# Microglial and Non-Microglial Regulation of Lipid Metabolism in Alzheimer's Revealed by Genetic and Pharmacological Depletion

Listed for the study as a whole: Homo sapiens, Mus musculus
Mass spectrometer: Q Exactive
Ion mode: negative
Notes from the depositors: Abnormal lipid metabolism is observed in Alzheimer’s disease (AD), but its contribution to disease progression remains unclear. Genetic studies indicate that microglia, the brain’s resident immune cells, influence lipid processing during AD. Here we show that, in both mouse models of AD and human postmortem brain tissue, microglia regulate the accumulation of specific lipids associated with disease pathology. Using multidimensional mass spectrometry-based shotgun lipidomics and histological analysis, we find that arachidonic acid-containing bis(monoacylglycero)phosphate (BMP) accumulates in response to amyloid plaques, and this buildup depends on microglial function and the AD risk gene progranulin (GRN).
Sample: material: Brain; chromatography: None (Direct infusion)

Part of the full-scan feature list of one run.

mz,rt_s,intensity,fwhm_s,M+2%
848.591,15,9.9e4,25,-
659.517,15,8.6e4,14,-
876.525,15,8.3e4,23,-
879.521,15,7.4e4,17,-
768.455,15,7.3e4,14,-
715.565,15,7.2e4,6,-
730.562,15,7.1e4,12,-
776.478,15,7.1e4,13,-
854.930,15,6.3e4,5,-
833.502,15,6.2e4,8,-
906.593,15,5.9e4,5,-
737.486,15,1.4e5,25,-
823.559,15,1.3e5,25,-
833.642,15,1.1e5,17,-
856.514,15,7.3e4,9,-
695.259,16,6.8e4,17,-
809.562,16,6.2e4,23,-
807.675,17,6.2e4,10,-
558.403,18,5.8e4,16,-
833.607,19,2.0e5,25,-
821.625,19,1.2e5,17,-
655.504,19,7.0e4,21,-
859.521,19,6.7e4,8,-
818.579,19,6.5e4,7,-
758.566,19,5.7e4,4,-
879.497,19,5.6e4,16,-
604.948,19,5.6e4,15,-
816.608,19,1.7e5,25,-
768.513,19,1.3e5,5,-
902.635,19,6.2e4,5,-
746.408,19,5.7e4,8,-
812.514,20,2.2e5,25,-
886.840,20,1.5e5,20,-
752.556,20,1.1e5,23,-
919.596,20,8.3e4,6,-
820.602,20,7.4e4,8,-
900.483,20,7.1e4,12,-
893.617,20,7.1e4,5,-
851.522,20,6.1e4,5,-
898.505,20,5.6e4,2,-
768.389,20,2.4e5,25,-
872.512,20,6.1e4,12,-
824.526,20,6.1e4,8,-
845.543,20,6.0e4,6,-
781.512,21,8.6e4,24,-
920.589,21,6.2e4,11,-
787.526,22,2.9e5,10,-
920.842,22,1.1e5,15,-
987.837,22,9.5e4,15,-
802.493,22,6.0e4,4,-
852.524,22,5.9e4,9,-
986.913,22,7.0e4,13,-
755.497,22,6.0e4,3,-
602.506,23,6.7e5,25,-
588.491,23,6.6e5,25,-
798.556,23,3.3e5,4,-
952.832,23,1.6e5,15,-
737.393,23,1.4e5,25,-
920.922,23,1.1e5,21,-
579.445,23,1.1e5,8,-
850.567,23,1.0e5,6,-
874.650,23,8.0e4,9,-
854.931,23,7.2e4,6,-
795.593,23,5.9e4,22,-
838.536,23,5.9e4,4,-
904.595,23,5.9e4,4,-
898.506,23,5.7e4,3,-
767.562,23,7.6e5,25,-
661.531,23,2.1e5,24,-
712.437,23,1.5e5,25,-
702.541,23,9.1e4,19,-
786.847,23,6.7e4,4,-
856.513,23,5.8e4,2,-
890.680,23,5.7e4,10,-
780.552,24,1.3e5,8,-
821.465,24,5.7e4,8,-
875.489,24,5.6e4,7,-
769.499,25,7.7e4,25,-
782.406,25,6.9e4,2,-
629.373,25,6.1e4,3,-
793.556,25,9.1e4,12,-
695.260,47,2.4e6,2,25
621.353,47,1.3e6,2,-
713.270,47,1.1e6,2,25
677.249,47,1.1e6,2,25
817.577,47,4.8e5,2,25
639.234,47,3.0e5,2,-
645.432,47,2.8e5,2,-
776.551,47,2.5e5,4,-
621.223,47,2.3e5,2,-
989.383,47,7.2e4,2,-
501.311,48,5.1e5,2,-
552.270,48,1.9e5,4,-
733.484,48,1.1e5,2,-
702.542,48,7.2e4,6,-
877.669,48,6.9e4,16,-
611.093,49,6.0e5,4,30
528.270,49,5.6e4,4,-
787.526,50,3.0e5,23,-
776.555,50,2.9e5,43,-
946.577,50,1.0e5,52,-
861.592,50,9.7e4,10,-
870.618,50,8.0e4,14,-
843.590,50,6.1e4,4,-
834.576,50,6.1e4,3,-
685.550,50,6.1e4,8,-
772.579,50,5.6e4,4,-
857.536,50,5.6e4,2,-
799.560,50,2.6e5,79,-
837.637,50,2.0e5,19,-
818.543,50,1.6e5,5,-
850.519,51,8.6e4,8,-
805.471,51,8.4e4,9,-
724.429,51,7.6e4,11,-
746.557,51,7.2e4,36,-
877.586,51,5.8e4,4,-
822.558,51,1.8e5,105,-
858.654,52,7.7e4,94,-
847.501,52,7.2e4,15,-
590.497,52,5.5e4,7,-
793.555,52,1.3e5,6,-
786.498,52,8.2e4,5,-
845.606,52,7.9e4,23,-
880.608,52,7.8e4,20,-
845.543,52,7.3e4,29,-
874.649,52,7.1e4,7,-
760.582,52,7.0e4,4,-
858.550,52,6.9e4,10,-
770.566,52,6.4e4,29,-
531.302,52,6.0e4,48,-
604.513,52,5.9e4,3,-
820.539,52,5.5e4,5,-
798.555,53,3.6e5,9,-
628.541,53,2.4e5,17,-
894.573,53,1.3e5,86,-
878.517,53,1.0e5,34,-
814.719,53,8.9e4,17,-
734.530,53,8.8e4,38,-
754.494,53,8.5e4,25,-
824.527,53,6.5e4,9,-
786.522,53,6.1e5,77,-
902.598,53,1.5e5,47,-
822.537,53,1.4e5,9,-
709.454,53,1.2e5,16,-
888.663,53,1.1e5,23,-
876.665,53,1.1e5,36,-
818.485,53,9.8e4,17,-
834.576,53,8.1e4,14,-
606.886,53,7.1e4,17,-
559.950,53,6.8e4,5,-
658.429,53,6.4e4,6,-
750.481,53,6.3e4,7,-
632.445,53,5.9e4,4,-
919.596,53,5.6e4,5,-
588.491,54,6.2e5,17,-
849.496,54,2.4e5,80,-
746.428,54,1.6e5,20,-
761.513,54,1.5e5,19,-
854.516,54,1.5e5,18,-
780.470,54,1.5e5,9,-
767.396,54,1.4e5,93,-
632.507,54,1.3e5,19,-
775.484,54,1.2e5,42,-
836.469,54,1.2e5,39,-
884.444,54,1.1e5,14,-
923.608,54,9.3e4,13,-
856.496,54,8.4e4,31,-
760.483,54,7.4e4,22,-
809.562,54,7.3e4,15,-
579.445,54,6.9e4,13,-
820.639,54,6.3e4,4,-
672.878,54,5.9e4,8,-
822.478,54,5.9e4,4,-
778.474,55,1.9e5,68,-
838.624,55,1.4e5,32,-
737.393,55,1.4e5,38,-
878.493,55,1.2e5,40,-
859.520,55,8.2e4,21,-
781.556,55,8.0e4,86,-
770.424,55,7.3e4,25,-
754.548,55,5.9e4,9,-
831.485,55,5.7e4,4,-
892.641,55,1.5e5,21,-
793.554,55,1.3e5,6,-
758.566,55,5.7e4,8,-
784.483,56,1.3e5,13,-
849.593,56,8.2e4,36,-
808.544,56,7.2e4,8,-
846.477,56,7.1e4,9,-
572.478,56,6.6e4,17,-
823.540,56,6.4e4,17,-
898.505,56,6.4e4,14,-
591.400,56,6.3e4,10,-
760.545,56,6.0e4,5,-
849.572,56,5.7e4,10,-
598.494,57,7.4e5,17,-
631.504,57,3.2e5,19,-
603.510,57,2.8e5,17,-
600.492,57,2.2e5,17,-
717.523,57,2.1e5,74,-
